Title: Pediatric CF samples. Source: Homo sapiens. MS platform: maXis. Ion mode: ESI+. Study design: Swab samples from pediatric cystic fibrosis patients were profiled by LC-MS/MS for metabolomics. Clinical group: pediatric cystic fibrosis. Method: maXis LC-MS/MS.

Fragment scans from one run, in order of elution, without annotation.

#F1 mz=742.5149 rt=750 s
89.0547(8.4),127.1072(7.8),171.1338(74.4),172.1371(7.7),249.1108(10.5),261.1042(9.0),293.1333(14.8),307.2603(100.0),308.2636(16.0),317.1890(12.9),411.3619(7.8),513.3914(24.7),557.4210(16.7),613.4827(9.9),739.5492(10.0),739.6038(19.2),740.6072(10.4),742.5193(19.2)

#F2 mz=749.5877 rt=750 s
149.0922(3.2),166.1261(3.0),171.1399(3.8),255.2262(4.0),269.2393(6.0),283.2616(9.0),307.2637(6.1),308.2640(3.2),309.2625(4.1),311.2922(13.2),351.2037(6.6),467.2788(4.1),549.4301(4.5),613.4792(5.7),747.4806(27.6),747.5643(5.1),747.9821(22.3),749.5872(100.0)

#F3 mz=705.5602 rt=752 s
207.1309(4.7),365.1315(100.0),366.1343(30.4),393.2963(5.0),495.2629(20.3),551.3221(37.1),552.3290(6.5),607.3858(39.8),608.3891(7.6),639.4910(30.5),640.4913(5.6),663.4493(29.2),664.4545(12.9),685.4360(12.0),686.4341(8.9),703.4337(4.7),703.5822(17.7),705.5595(89.0)

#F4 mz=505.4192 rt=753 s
110.1011(2.2),112.0797(2.6),139.1059(2.2),149.1308(2.7),191.1714(2.5),195.1324(3.2),207.1984(1.7),213.1754(1.9),226.9415(2.0),237.1605(2.3),265.2506(2.2),283.2615(1.7),305.2389(5.7),333.2745(19.6),334.2724(4.5),502.3520(2.2),503.3503(3.7),505.4190(100.0)

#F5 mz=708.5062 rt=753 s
187.1475(6.0),226.9433(7.0),365.1306(100.0),366.1330(20.8),495.2597(55.4),496.2669(17.9),551.3235(81.4),552.3257(30.6),607.3878(96.6),608.3942(25.5),609.3986(6.5),639.4951(41.6),640.4949(8.6),663.4458(72.1),664.4548(45.3),665.4529(6.9),705.5648(68.8),706.5636(42.9)

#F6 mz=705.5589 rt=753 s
283.2613(6.5),365.1320(81.0),366.1366(11.1),495.2643(26.2),496.2622(8.2),551.3264(42.2),552.3301(13.1),607.3872(61.6),608.3865(14.8),639.4919(32.9),640.4973(7.2),663.4507(43.8),664.4478(12.0),685.4279(21.2),686.4324(11.4),703.4338(5.1),703.5618(10.2),705.5577(100.0)

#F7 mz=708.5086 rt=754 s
365.1349(100.0),366.1344(30.5),439.2016(18.1),495.2647(48.4),496.2663(17.9),551.3276(69.6),552.3325(32.4),607.3896(87.4),608.3966(40.9),639.5004(35.1),640.4929(10.8),663.3773(6.0),663.4517(72.5),664.4548(33.5),665.4506(6.5),705.5618(78.1),706.1440(6.6),706.5650(43.0)

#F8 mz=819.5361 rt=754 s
99.0770(9.1),117.0867(12.0),175.1307(15.0),215.1571(6.6),233.1710(12.5),337.1020(100.0),338.1018(28.3),380.2434(6.1),389.2471(9.9),438.2820(5.7),505.4186(54.6),506.4267(11.3),636.5954(10.4),637.5865(12.7),654.6099(5.4),655.5952(5.9),685.4424(8.9),737.5032(5.4)

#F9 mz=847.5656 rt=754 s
158.9610(3.0),163.0708(2.5),189.1051(2.4),249.1094(2.3),255.2397(2.2),262.2173(2.2),275.1945(2.0),365.1325(100.0),366.1359(21.0),505.3656(3.4),505.4160(14.0),506.4244(6.8),523.3189(2.1),565.4180(2.2),781.5947(2.2),782.6087(2.2),845.6695(3.5)

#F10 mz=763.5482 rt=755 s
97.0725(23.6),100.1073(100.0),117.0889(39.1),175.1265(37.0),233.1716(23.1),244.1660(21.1),248.1572(17.2),291.2181(20.9),389.2514(38.7),409.7655(16.2),447.3029(19.2),505.3385(21.0),563.3585(16.6),621.4180(32.4),661.4546(15.0),663.4464(21.4),737.4986(30.0),761.5696(15.7)

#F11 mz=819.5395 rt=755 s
117.0870(6.3),157.1201(5.8),175.1274(9.0),226.9475(7.0),337.1021(100.0),338.1077(22.7),389.2481(6.9),447.2908(6.3),505.4245(29.7),506.4224(11.3),583.3990(4.8),618.5807(5.0),636.5898(12.3),637.5963(8.4),654.5945(6.8),655.6028(6.8),685.4537(7.9),795.5286(6.2)

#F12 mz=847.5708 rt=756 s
82.0706(2.2),185.0895(2.3),187.1453(2.4),221.2094(2.4),226.9513(12.1),283.2626(7.1),284.2630(2.3),303.2329(2.3),327.2907(2.7),365.1348(100.0),365.3814(3.1),366.1419(15.7),367.1434(5.1),491.3360(2.7),505.4243(17.7),506.4149(4.8),843.6575(4.3),845.6779(2.6)

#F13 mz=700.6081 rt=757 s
123.1088(6.5),149.0947(5.4),171.1343(13.9),172.1447(6.5),265.2510(5.0),271.2263(6.2),283.2611(4.6),293.1389(5.4),307.2604(100.0),308.2680(23.3),309.2654(5.4),387.2439(4.4),389.2389(9.0),393.2930(5.7),557.4186(6.1),685.4268(16.4),697.5582(55.7),698.5646(52.1)

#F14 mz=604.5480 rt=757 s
97.0648(3.6),98.1002(3.5),133.0979(5.9),255.2289(100.0),256.2313(13.8),257.2302(4.0),265.2550(3.9),279.2395(3.7),283.2597(8.6),286.2820(2.9),295.1517(3.0),297.2748(5.9),311.3000(4.2),335.2564(3.4),365.1295(24.3),366.1323(4.5),410.0803(3.3),604.5493(4.0)

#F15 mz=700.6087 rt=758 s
133.0829(6.3),137.1284(4.8),149.0913(4.6),171.1388(9.0),209.1474(4.8),239.1439(5.3),249.1073(4.0),307.2605(100.0),308.2656(19.8),309.2707(5.3),311.2907(5.0),385.2300(5.1),393.2834(4.0),418.3260(9.8),639.4783(3.9),697.5525(24.3),698.5639(20.0),700.5990(5.1)

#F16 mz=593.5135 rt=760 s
93.0629(3.4),123.1109(5.5),135.1151(6.9),137.0706(3.4),143.0791(3.2),149.1290(4.0),163.1415(3.3),191.1763(5.6),236.2418(3.2),247.2361(16.0),248.2462(4.7),262.2511(3.5),284.2641(4.1),285.2690(4.7),366.1399(4.3),590.5099(3.6),591.5018(13.5),593.5075(100.0)

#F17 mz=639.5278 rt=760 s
112.0753(6.3),187.1497(7.6),226.9462(7.7),233.1108(6.1),247.2448(7.7),303.1975(6.1),324.2903(7.0),325.1942(29.3),327.1920(7.0),329.2403(6.3),333.2731(6.0),337.1083(21.7),338.1075(8.8),485.3909(6.0),636.5242(19.0),636.9897(5.8),637.5358(38.9),639.5308(100.0)

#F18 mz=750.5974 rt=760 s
117.0865(6.1),179.0659(6.4),233.1811(6.3),255.2321(12.9),263.1708(7.0),269.2434(20.7),283.2607(14.0),284.2607(9.9),311.2924(34.4),312.2959(9.1),427.3175(6.8),469.3023(6.6),613.4792(14.0),614.4886(11.1),615.5236(12.0),747.6096(13.5),748.6049(22.5),750.5947(100.0)

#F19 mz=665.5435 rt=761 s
276.2284(10.6),325.1925(26.8),337.0931(8.6),355.2621(21.2),365.1312(24.4),379.2495(13.0),439.2064(28.9),440.2040(11.0),495.2243(13.2),495.2652(100.0),496.2654(29.2),551.3304(63.3),552.3322(19.8),607.3839(29.9),608.3895(16.7),662.5395(60.6),663.5487(36.2),665.5469(90.4)

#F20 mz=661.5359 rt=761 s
121.0986(5.6),125.0899(4.6),247.2357(4.8),248.2446(4.1),255.2340(5.3),265.2505(4.8),312.2967(3.4),357.2915(4.4),379.2624(5.2),495.2645(22.6),496.2556(4.8),551.3237(26.5),552.3333(5.6),607.3903(13.5),608.3823(6.6),658.5077(6.8),659.5201(6.4),661.5347(100.0)

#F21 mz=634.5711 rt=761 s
143.1373(17.2),151.1595(13.3),177.1545(13.1),191.1738(17.6),203.1772(17.7),225.1088(13.5),247.2330(13.0),262.2556(19.2),265.2477(54.0),281.2493(23.1),283.2604(41.5),311.2901(23.6),319.1847(100.0),320.1874(14.4),321.2407(12.8),337.2810(15.4),631.5179(40.1),632.5177(37.3)

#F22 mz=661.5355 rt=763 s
121.0954(7.2),163.1464(8.3),247.2400(12.7),265.2482(13.0),308.2669(7.1),311.2946(10.7),317.1667(9.6),318.1747(8.5),361.2285(6.1),439.1962(8.4),495.2606(21.2),496.2628(9.1),551.3243(23.5),552.3296(10.6),607.3948(8.6),658.5083(5.6),659.5109(8.7),661.5364(100.0)

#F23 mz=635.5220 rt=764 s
109.0928(8.4),111.1107(9.5),145.0934(9.0),247.2349(12.8),248.2355(6.9),264.2680(6.9),265.2487(9.0),311.2946(12.7),312.2914(9.7),319.1828(7.5),320.1814(8.4),335.2657(12.0),339.2956(7.1),632.5258(12.5),633.4258(7.2),633.4986(11.9),633.5427(25.4),635.5225(100.0)

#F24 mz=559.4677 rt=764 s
91.0502(6.5),136.1167(8.3),173.1572(8.6),189.0894(8.1),199.1615(6.4),221.2213(6.6),245.1315(6.2),255.2290(100.0),256.2300(17.9),257.9729(8.2),259.1646(9.4),262.2482(6.5),273.1780(9.1),283.2637(38.3),328.2324(19.5),497.5497(6.3),557.4432(9.7),559.4634(64.8)

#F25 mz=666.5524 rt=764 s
205.0422(16.8),283.2528(15.7),325.1992(17.9),355.2570(20.9),365.1303(41.7),439.2023(18.4),440.2137(17.0),495.2711(51.9),496.2739(23.1),551.3166(31.5),551.3472(24.1),552.3292(21.0),607.3870(23.5),608.3869(20.9),663.4474(14.4),663.5489(41.7),664.5531(17.3),666.5499(100.0)

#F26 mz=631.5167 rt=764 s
123.1108(22.9),135.1145(8.7),153.0917(9.1),187.1478(8.0),222.2232(8.2),233.0700(8.8),237.2265(7.8),281.2466(100.0),283.2618(27.8),303.1898(13.7),309.2744(34.4),319.1867(33.4),321.2412(15.9),348.2237(9.6),563.4468(7.1),599.4950(9.3),629.4968(17.5),631.5241(27.5)

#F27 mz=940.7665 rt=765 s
59.0453(7.6),137.1250(7.5),171.1366(8.9),187.1443(6.4),191.1492(9.2),226.9487(8.3),277.1071(6.9),281.2496(6.4),283.2602(100.0),284.2625(25.8),307.3023(7.5),365.1325(15.3),583.3929(6.8),589.4630(7.9),599.5021(6.6),937.6908(7.6),938.6629(10.6),940.7611(68.5)

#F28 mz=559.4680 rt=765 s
128.1031(7.4),134.1154(7.3),161.0944(9.2),217.0673(4.3),254.2470(5.4),255.2298(100.0),256.2247(10.7),259.1654(12.6),265.2478(4.3),283.2647(13.7),284.2656(10.3),305.2412(12.7),328.2249(10.5),366.1401(4.6),541.4163(4.3),542.4241(5.4),557.4493(8.2),559.4714(79.4)

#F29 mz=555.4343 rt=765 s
79.0470(6.8),110.1021(6.6),121.0974(6.4),135.1141(6.3),163.1419(10.0),167.1372(10.0),219.2088(8.4),237.2178(6.2),265.2589(8.7),273.1769(74.6),309.2747(7.2),327.2253(100.0),328.2263(20.2),418.9753(6.2),552.4606(6.1),552.6398(7.2),553.4698(6.1),555.4359(31.2)

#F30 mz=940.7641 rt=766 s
113.1276(5.3),183.2113(6.8),189.1612(4.6),226.9481(9.1),283.2617(100.0),284.2625(18.3),311.1920(5.7),315.2829(6.8),322.2006(6.5),401.2375(4.6),415.3506(7.4),485.2786(5.0),662.9363(5.1),698.4857(4.8),937.6847(7.9),937.7479(6.8),939.0663(5.3),940.7653(57.0)

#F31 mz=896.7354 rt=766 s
149.0931(9.7),255.2309(12.6),283.2599(100.0),284.2623(20.6),293.6993(9.3),311.2966(9.8),315.2911(8.6),327.2870(9.1),413.3755(9.5),540.2420(10.6),555.4296(22.1),555.4691(8.8),676.5200(8.8),893.6481(11.5),893.7281(10.8),894.6576(10.7),894.6963(12.2),896.7345(64.7)

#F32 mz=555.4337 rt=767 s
81.0641(5.0),121.1005(4.9),135.1170(6.3),137.1310(3.6),149.1290(4.3),153.1215(5.7),219.2070(6.2),237.2200(12.4),247.2394(5.4),259.1630(3.6),265.2534(6.8),273.1797(50.7),274.1813(8.2),301.2181(3.4),327.2236(100.0),328.2255(16.7),501.4744(3.8),555.4318(27.3)

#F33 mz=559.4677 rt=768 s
245.1473(3.3),254.2437(3.6),255.2292(56.0),256.2333(18.7),257.2468(3.0),259.1608(3.0),273.1769(9.4),275.1784(3.1),278.2484(2.9),283.2633(5.6),284.2589(4.6),305.2395(15.0),306.2473(5.0),328.2218(17.5),542.5403(3.4),556.4296(3.2),557.4487(12.8),559.4667(100.0)

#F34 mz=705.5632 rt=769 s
117.0860(5.2),157.1198(4.4),255.2284(3.5),269.2442(4.0),283.2591(5.9),307.2578(5.8),311.2910(6.4),335.2831(3.5),342.2220(3.6),365.1346(100.0),366.1380(12.2),367.1393(4.5),389.2436(5.5),505.3332(5.3),679.4651(5.2),702.5444(3.5),703.5769(4.8),705.5611(92.5)

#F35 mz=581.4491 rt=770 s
91.0484(5.2),95.0821(5.0),123.0726(5.5),151.1444(5.8),155.1705(5.0),189.1622(6.8),205.1935(5.6),247.2403(20.7),265.2462(11.1),267.1537(4.9),275.2555(5.3),299.1923(100.0),300.1949(16.3),311.2813(10.8),327.2236(92.0),328.2299(22.7),492.4350(4.4),581.4476(28.5)

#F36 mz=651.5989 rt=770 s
255.2280(9.6),256.2336(2.2),299.1915(4.7),327.2242(6.5),337.1015(100.0),338.1052(23.4),339.1097(3.6),581.4482(6.3)

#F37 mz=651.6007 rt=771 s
255.2288(3.5),256.2307(3.7),299.1935(2.7),327.2251(2.8),337.1023(100.0),338.1060(15.6),339.1074(3.8),581.4570(5.6),582.4520(2.6)

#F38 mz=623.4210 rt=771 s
111.0828(5.6),163.1053(9.0),254.2463(8.3),256.2336(7.8),265.2687(6.4),273.1771(32.8),274.1783(6.3),277.2180(5.7),311.1930(19.2),311.2293(11.7),327.2234(51.4),328.2337(7.5),555.4343(100.0),556.4358(22.6),557.4289(5.7),620.5304(18.2),621.5015(9.3),621.5349(14.0)

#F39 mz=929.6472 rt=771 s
309.2744(3.0),337.1024(100.0),338.1042(26.4),365.1333(35.9),366.1351(7.7),443.3485(3.6),589.5121(4.6),613.5255(2.5),615.5286(68.0),616.5362(22.4),617.5372(12.3),904.3542(2.8),925.6229(3.7),925.7029(3.0),926.1665(2.6),926.6953(5.4),927.6962(11.6),927.7166(13.0)

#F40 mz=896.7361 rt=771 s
245.1605(3.7),283.2608(100.0),284.2625(7.1),285.2692(3.7),299.2089(3.4),337.1047(5.4),365.1329(9.7),389.2462(3.1),415.3415(3.7),539.2484(6.6),555.4353(6.7),557.4319(3.3),585.5106(4.3),615.5377(3.6),691.4217(3.5),893.6404(6.6),894.7025(4.4),896.7351(29.7)

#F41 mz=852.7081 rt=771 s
255.2299(23.4),256.2281(8.1),283.2592(100.0),284.2596(18.1),293.1964(4.1),310.2754(4.6),337.1025(30.1),338.1089(14.1),375.2270(4.3),539.4374(16.4),540.4391(4.6),558.4240(4.1),563.3729(4.1),849.6783(5.3),849.7286(5.5),850.6068(4.9),850.6925(7.3),852.7157(22.6)

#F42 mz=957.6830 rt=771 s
226.9473(3.4),273.1797(2.0),343.2200(2.4),365.1345(100.0),366.1383(25.1),367.1382(3.9),372.2546(2.5),416.2983(2.1),445.2297(7.9),615.5296(33.3),616.5294(10.8),737.4913(2.1),954.7809(2.4),955.6780(5.5),955.7416(2.3)

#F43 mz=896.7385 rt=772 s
175.1285(3.1),193.1620(3.3),255.2081(3.1),283.2607(100.0),284.2657(25.0),285.2618(3.1),315.2900(4.0),328.2914(3.1),337.0985(5.4),395.3714(3.0),407.3701(3.2),465.3772(3.8),581.4515(7.8),582.4576(4.8),585.4827(4.4),893.6431(3.2),893.7288(4.4),896.7376(45.6)

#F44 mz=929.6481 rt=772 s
147.1114(2.1),281.2488(3.2),337.1037(100.0),338.1070(22.0),339.1114(2.6),365.1345(49.8),366.1337(3.4),411.3387(2.1),589.5117(5.7),615.5351(48.8),616.5263(25.0),617.5453(7.6),925.6966(3.4),926.0817(2.9),926.6993(3.8),927.1219(2.9),927.5457(2.3),927.7234(11.0)

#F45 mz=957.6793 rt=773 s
117.0898(2.2),226.9464(3.2),365.1335(100.0),366.1355(16.6),555.4766(2.0),615.5327(21.2),616.5365(12.2),617.5308(3.7),955.7437(4.5)

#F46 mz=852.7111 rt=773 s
109.0920(4.4),133.0832(6.2),167.1025(5.2),175.1324(3.5),256.2315(4.5),281.2412(3.4),283.2588(100.0),284.2615(13.3),294.1397(3.5),315.2891(4.3),337.0996(7.6),338.1001(4.0),413.3727(3.8),539.4378(6.9),581.4542(3.8),615.5297(7.6),849.5642(3.4),852.7092(27.7)

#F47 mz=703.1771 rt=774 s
115.0715(17.3),117.0866(15.3),175.1316(31.0),186.1201(12.3),233.1702(39.5),291.2115(17.3),307.2611(100.0),308.2627(36.3),311.2935(32.4),365.1335(77.6),389.2586(12.3),447.2954(20.6),503.3163(11.5),505.3393(16.4),679.4489(23.8),700.6096(21.7),701.5409(16.1),701.6123(11.8)

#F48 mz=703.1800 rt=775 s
117.0888(14.9),157.1186(10.5),175.1294(14.7),215.1391(9.8),233.1717(11.7),267.1807(6.5),291.2186(9.5),307.2604(100.0),308.2642(35.0),311.2919(13.6),365.1361(43.2),389.2467(12.3),447.2876(13.4),505.3333(11.6),563.3712(10.0),700.6078(17.5),701.5333(10.6),701.6045(10.9)

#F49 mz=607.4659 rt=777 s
109.0968(9.7),111.1143(10.9),121.0971(14.1),123.1124(11.9),135.1140(25.4),149.1305(16.9),163.1446(18.9),177.1610(12.3),191.1784(8.4),247.2388(100.0),255.2301(29.6),265.2495(80.7),311.2924(70.6),312.2959(9.4),325.2090(36.8),326.2150(8.3),327.2236(39.1),607.4649(23.6)

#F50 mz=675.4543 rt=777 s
83.0553(3.2),149.1315(3.8),155.0888(3.2),281.2475(5.8),309.2774(6.3),311.2875(4.3),325.2090(18.5),325.3028(3.3),327.2258(32.6),328.2307(3.3),337.1025(35.2),363.2568(4.5),365.1335(100.0),366.1358(4.2),607.4620(57.1),608.4727(16.1),609.4650(5.7),673.5424(7.8)

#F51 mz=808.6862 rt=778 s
117.0878(7.1),131.0672(4.4),133.0822(4.6),147.1140(3.4),177.1157(3.7),238.2806(3.3),255.2336(6.2),283.2606(100.0),284.2621(25.5),307.2448(3.1),395.3680(3.6),607.4666(9.7),675.4446(3.3),735.4485(3.5),805.6480(4.1),806.6224(4.5),806.6863(3.7),808.6899(11.1)

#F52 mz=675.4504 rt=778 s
281.2066(3.5),281.2432(13.6),283.2577(4.1),309.2762(6.7),310.2755(4.1),311.2910(4.4),325.2106(25.0),326.2085(8.7),327.2207(31.2),328.2334(5.8),337.1020(50.0),361.2347(4.7),365.1330(100.0),488.3401(4.0),607.4628(62.4),608.4771(24.4),616.5465(4.1),673.5271(11.2)

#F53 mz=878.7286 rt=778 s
135.0960(5.9),153.1264(4.9),167.0976(5.2),216.9227(4.5),244.1617(5.2),309.2783(100.0),310.2113(7.3),310.2758(7.8),310.3098(4.7),311.2908(16.9),313.3020(6.3),353.2994(9.3),366.1438(5.9),495.3190(4.9),607.4550(10.9),608.4591(5.4),875.6846(5.5),878.7297(37.7)

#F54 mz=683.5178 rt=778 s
163.1082(7.4),175.1291(6.6),261.2176(7.0),309.2669(7.1),333.2745(20.8),334.2826(8.5),337.0999(21.2),338.1069(45.7),365.1411(21.8),366.1366(42.5),367.1409(16.3),387.2483(10.7),403.2430(14.6),615.5308(100.0),616.5275(25.9),617.5354(16.4),662.6102(17.3),681.5566(13.5)

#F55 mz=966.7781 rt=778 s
127.1464(7.3),133.0815(11.7),273.1246(7.3),307.2614(11.5),309.2769(100.0),310.2781(34.8),328.2036(6.8),333.2741(7.0),336.2890(9.9),354.3132(11.1),359.2395(6.7),361.7450(8.9),363.7363(8.0),601.4456(7.0),963.6630(9.1),963.7145(7.2),964.7132(8.7),966.7728(31.2)

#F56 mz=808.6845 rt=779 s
109.0914(3.4),115.0319(3.6),115.0733(3.2),125.1295(3.4),173.0700(3.4),216.0742(4.5),283.2607(100.0),284.2673(9.5),289.2025(3.5),409.2256(3.6),589.5105(4.7),607.4546(3.3),609.5012(3.2),737.5829(3.6),805.6088(5.3),806.5640(5.2),806.6842(3.6),808.6767(12.3)

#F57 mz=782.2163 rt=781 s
117.0864(87.1),157.1161(43.2),175.1297(100.0),215.1455(26.3),233.1705(49.1),291.2166(58.2),302.2081(29.5),447.2889(42.1),467.3040(31.6),505.3253(34.2),554.3641(30.9),563.3755(26.4),615.5332(38.3),616.5302(29.7),621.4142(63.6),679.4618(34.7),737.4992(36.7),779.5681(33.0)

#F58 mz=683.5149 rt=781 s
121.0955(5.8),149.1302(5.3),199.1513(5.7),311.2912(9.7),333.2718(21.5),334.2737(7.6),337.1021(20.5),338.0998(13.8),339.0988(5.5),365.1325(45.8),366.1376(48.4),367.1360(14.3),371.2398(6.2),387.2452(5.6),615.5311(100.0),616.5341(46.9),617.5531(6.9),681.5571(12.3)

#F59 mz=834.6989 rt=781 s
133.0856(7.0),151.1046(8.2),203.1540(6.5),221.1448(5.5),255.2227(8.5),283.2549(8.6),309.2758(100.0),310.2782(11.2),311.2924(16.1),328.1979(5.1),337.1044(6.5),549.4243(6.0),571.9193(5.0),635.4651(5.7),831.6752(6.4),832.6640(7.7),832.6996(10.1),834.6986(23.8)

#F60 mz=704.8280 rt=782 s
115.0702(12.2),117.0868(16.3),157.1176(11.2),175.1286(26.1),186.1197(9.4),233.1708(16.4),269.2429(10.8),273.1850(14.1),291.2133(17.2),311.2912(27.2),365.1334(100.0),366.1342(21.4),389.2489(17.9),447.2903(18.8),505.3342(18.0),563.3768(19.4),621.4148(16.2),639.4887(17.2)

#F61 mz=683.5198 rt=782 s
247.2453(11.2),265.2511(7.7),278.2335(9.8),333.2406(10.8),337.1036(19.4),338.1006(23.9),339.1049(10.5),365.1335(39.9),366.1350(69.0),367.1386(10.9),371.2579(10.2),467.3139(7.9),513.6837(8.2),615.5281(100.0),616.5323(41.9),617.5571(10.4),680.5395(15.1),681.5620(43.1)

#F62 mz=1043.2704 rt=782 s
99.0750(18.9),117.0873(52.1),157.1174(28.8),159.1358(28.9),175.1310(100.0),233.1706(33.9),273.1850(21.0),291.2136(28.1),300.2226(23.1),302.2033(23.1),309.2354(23.7),367.2662(19.7),445.3232(18.0),532.4057(19.2),790.5836(27.9),906.6655(20.8),1036.7323(18.1),1043.2596(91.4)

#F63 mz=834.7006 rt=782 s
150.1033(3.4),154.0901(3.9),175.1328(3.6),183.2054(5.0),255.2267(3.7),291.2765(3.6),309.2754(100.0),310.2784(16.8),311.2893(17.7),353.3160(3.6),441.3741(3.8),447.8130(3.9),513.4076(3.7),547.4139(3.8),831.6923(4.6),832.6605(4.0),832.7061(3.5),834.6968(27.9)

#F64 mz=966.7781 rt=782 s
177.1067(10.7),183.2097(9.1),184.2130(6.9),226.9472(7.2),291.1368(5.9),307.2558(10.5),308.2606(5.9),309.2751(100.0),310.2809(20.0),353.2157(8.1),353.3117(7.2),443.3575(8.3),557.4347(7.0),558.4276(5.7),963.6782(6.5),964.6400(7.8),964.7214(6.2),966.7795(71.1)

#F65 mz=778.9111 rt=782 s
115.0728(30.9),117.0861(77.7),157.1180(47.7),166.1252(30.7),175.1271(100.0),195.1465(27.1),215.1416(47.4),233.1705(86.4),273.1867(32.5),291.2161(29.6),309.2217(26.8),389.2497(26.2),409.2690(27.2),447.2896(40.7),505.3293(31.7),563.3724(44.6),679.4592(28.7),737.5093(30.8)

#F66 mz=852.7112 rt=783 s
183.2117(2.5),261.1069(5.6),283.2600(100.0),284.2640(22.3),309.1767(2.2),415.3409(4.1),615.5304(3.4),849.6761(4.3),850.6776(3.7),852.7047(25.4)

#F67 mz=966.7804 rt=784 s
117.0846(7.2),133.0856(9.2),139.0725(5.6),256.2153(5.1),291.2726(5.5),307.2616(9.6),309.2247(5.6),309.2750(100.0),310.2771(10.3),311.2924(5.1),315.2897(4.9),439.3416(4.9),441.3551(5.5),557.4235(6.0),558.4297(4.8),949.7520(5.8),964.7410(6.3),966.7814(64.3)

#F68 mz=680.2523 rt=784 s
337.1006(43.3),338.1048(10.7),365.1347(100.0),366.1369(27.9),367.1385(5.2),615.5267(21.5),616.5342(10.5),677.5066(2.1),677.5556(2.1),678.5504(2.7)

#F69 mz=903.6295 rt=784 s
166.0912(3.0),284.2670(6.3),297.2819(2.8),311.1518(4.4),321.2040(2.7),323.1253(2.8),337.0494(2.7),337.1033(100.0),338.1067(20.0),341.2270(2.7),587.5079(2.9),589.5106(41.1),590.5197(11.6),591.5250(4.0),615.5206(2.9),900.6580(3.0),900.7490(5.6),901.6901(48.6)

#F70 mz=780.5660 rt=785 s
115.0718(64.7),117.0867(90.4),157.1175(46.9),175.1279(73.3),195.1476(36.7),233.1719(100.0),244.1640(62.8),291.2162(44.4),389.2512(33.3),409.2643(29.5),447.2882(47.5),467.3060(33.6),496.3271(31.2),505.3345(49.9),506.3397(33.2),563.3685(40.7),621.4205(45.6),737.4951(45.0)

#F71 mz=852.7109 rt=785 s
117.0911(2.1),133.0835(3.3),177.1089(7.3),261.1091(3.3),271.2582(3.4),283.2598(100.0),284.2633(19.3),311.2933(2.2),337.0961(2.2),615.5155(3.1),849.5339(2.3),849.7013(2.5),852.7133(22.2)

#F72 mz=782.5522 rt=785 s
117.0856(59.0),157.1195(30.1),175.1296(100.0),186.1226(31.0),215.1434(26.4),233.1698(85.9),291.2127(31.6),302.2053(33.9),389.2490(30.3),447.2917(47.1),496.3287(30.6),505.3306(39.5),525.3503(37.4),563.3680(39.0),615.5291(35.3),621.4158(26.7),679.4577(37.3),737.5052(51.4)

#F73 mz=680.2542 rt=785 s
243.0995(2.2),305.2469(2.4),333.2749(4.3),337.1019(46.5),338.1057(10.5),365.1329(100.0),366.1363(20.2),367.1385(6.2),615.5311(10.2),616.5298(2.3),677.5579(3.0)

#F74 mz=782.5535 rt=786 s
117.0862(59.9),157.1177(63.4),175.1294(100.0),186.1209(31.6),215.1440(52.0),233.1718(82.0),244.1628(49.3),273.1839(64.4),291.2123(27.5),409.2655(53.8),438.2770(28.1),447.2949(76.6),505.3289(56.3),563.3749(37.8),615.5297(38.3),621.4167(41.1),679.4559(32.7),737.4960(54.9)
